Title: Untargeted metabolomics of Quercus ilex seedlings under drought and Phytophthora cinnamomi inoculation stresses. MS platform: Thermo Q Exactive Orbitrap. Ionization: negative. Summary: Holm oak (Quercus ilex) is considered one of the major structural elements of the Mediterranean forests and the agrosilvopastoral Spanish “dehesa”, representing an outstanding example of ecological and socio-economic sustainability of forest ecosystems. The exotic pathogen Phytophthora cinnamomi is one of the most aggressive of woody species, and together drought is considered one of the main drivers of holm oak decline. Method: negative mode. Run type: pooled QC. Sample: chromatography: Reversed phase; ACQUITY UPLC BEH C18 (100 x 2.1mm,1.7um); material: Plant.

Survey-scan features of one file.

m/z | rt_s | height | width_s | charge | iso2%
78.9589 | 164 | 4.3e6 | 4 | - | -
248.9601 | 165 | 9.6e5 | 74 | - | -
226.9273 | 165 | 5.4e5 | 119 | - | -
87.0087 | 166 | 7.0e5 | 216 | - | -
78.9589 | 167 | 4.2e6 | 7 | - | -
423.0334 | 167 | 1.7e6 | 6 | 1 | -
439.0490 | 167 | 1.6e6 | 8 | 1 | -
261.0072 | 167 | 6.3e5 | 6 | - | -
180.9729 | 167 | 6.1e5 | 98 | - | -
197.0453 | 167 | 5.8e5 | 6 | - | -
174.9559 | 168 | 1.8e6 | 54 | 1 | -
75.0086 | 168 | 7.7e5 | 163 | - | -
100.9335 | 170 | 2.6e6 | 76 | - | -
503.1173 | 170 | 2.3e6 | 5 | 1 | 6
405.1398 | 170 | 9.8e5 | 7 | 1 | -
519.1324 | 170 | 8.8e5 | 5 | 1 | -
117.0555 | 170 | 7.5e5 | 7 | - | -
441.1166 | 171 | 6.3e5 | 6 | 1 | 28
691.1069 | 173 | 7.3e5 | 7 | 1 | -
230.0126 | 173 | 4.5e5 | 5 | - | -
78.9589 | 175 | 3.4e6 | 12 | - | -
221.9466 | 175 | 7.1e5 | 51 | - | -
754.0908 | 175 | 5.4e5 | 4 | - | -
591.1562 | 175 | 3.2e6 | 4 | 1 | -
423.0334 | 175 | 1.2e6 | 5 | - | -
643.1277 | 175 | 5.9e5 | 4 | 1 | -
343.1029 | 175 | 5.0e5 | 6 | - | -
633.0729 | 176 | 3.7e6 | 4 | 1 | 6
316.0325 | 176 | 1.9e6 | 4 | 2 | -
701.0704 | 176 | 8.9e5 | 4 | 2 | -
795.0823 | 176 | 6.8e5 | 4 | 2 | -
423.0597 | 176 | 6.1e5 | 4 | - | -
731.0499 | 176 | 4.4e5 | 3 | - | -
198.0770 | 178 | 2.6e6 | 10 | 1 | -
735.0533 | 178 | 1.2e6 | 4 | 2 | -
685.0568 | 178 | 7.0e5 | 4 | 2 | -
114.0558 | 178 | 4.9e5 | 12 | - | -
296.0537 | 178 | 4.7e5 | 10 | - | -
746.0446 | 178 | 4.6e5 | 4 | 2 | -
309.1188 | 179 | 3.6e6 | 10 | 1 | -
